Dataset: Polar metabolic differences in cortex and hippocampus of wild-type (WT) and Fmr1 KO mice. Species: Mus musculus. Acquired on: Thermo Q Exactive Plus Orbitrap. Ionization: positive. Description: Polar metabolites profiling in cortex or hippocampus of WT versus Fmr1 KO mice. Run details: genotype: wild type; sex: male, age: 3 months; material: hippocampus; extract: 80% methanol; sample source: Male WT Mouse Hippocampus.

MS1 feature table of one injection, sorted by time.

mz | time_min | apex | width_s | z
813.303 | 9.81 | 1.4e5 | 14 | -
772.640 | 9.81 | 1.3e5 | 14 | -
437.133 | 9.83 | 3.5e5 | 24 | -
216.087 | 9.83 | 2.7e5 | 20 | -
736.135 | 9.83 | 1.3e5 | 22 | -
134.027 | 9.83 | 1.2e5 | 14 | -
78.881 | 9.83 | 6.2e4 | 9 | -
273.037 | 9.86 | 7.2e4 | 7 | -
621.068 | 9.88 | 3.3e5 | 26 | -
702.494 | 9.88 | 2.3e5 | 19 | -
702.584 | 9.88 | 2.2e5 | 19 | -
309.075 | 9.88 | 1.3e5 | 17 | -
689.049 | 9.88 | 1.1e5 | 7 | -
100.076 | 9.88 | 1.1e5 | 155 | -
346.041 | 9.88 | 9.0e4 | 13 | -
75.100 | 9.91 | 2.2e5 | 152 | -
529.971 | 9.93 | 1.7e5 | 27 | -
654.060 | 9.93 | 1.3e5 | 20 | -
858.489 | 9.93 | 9.1e4 | 16 | -
316.079 | 9.95 | 4.3e5 | 14 | -
702.402 | 9.95 | 2.3e5 | 14 | -
813.517 | 9.95 | 2.0e5 | 11 | -
735.848 | 9.98 | 2.6e5 | 23 | -
562.155 | 9.98 | 2.1e5 | 19 | -
303.047 | 9.98 | 1.5e5 | 13 | -
129.055 | 9.98 | 1.4e5 | 79 | -
152.071 | 9.98 | 8.8e4 | 16 | -
736.230 | 10.00 | 3.0e5 | 17 | -
589.044 | 10.00 | 1.1e5 | 9 | -
735.944 | 10.03 | 4.9e5 | 7 | -
122.081 | 10.03 | 2.7e5 | 137 | -
735.801 | 10.03 | 2.5e5 | 23 | -
191.066 | 10.03 | 1.5e5 | 21 | -
706.371 | 10.05 | 2.5e5 | 10 | -
244.066 | 10.05 | 2.0e5 | 17 | -
706.079 | 10.05 | 1.7e5 | 10 | -
709.647 | 10.07 | 4.7e5 | 45 | -
828.422 | 10.07 | 4.6e5 | 36 | -
422.036 | 10.07 | 3.5e5 | 20 | -
621.945 | 10.07 | 1.9e5 | 27 | -
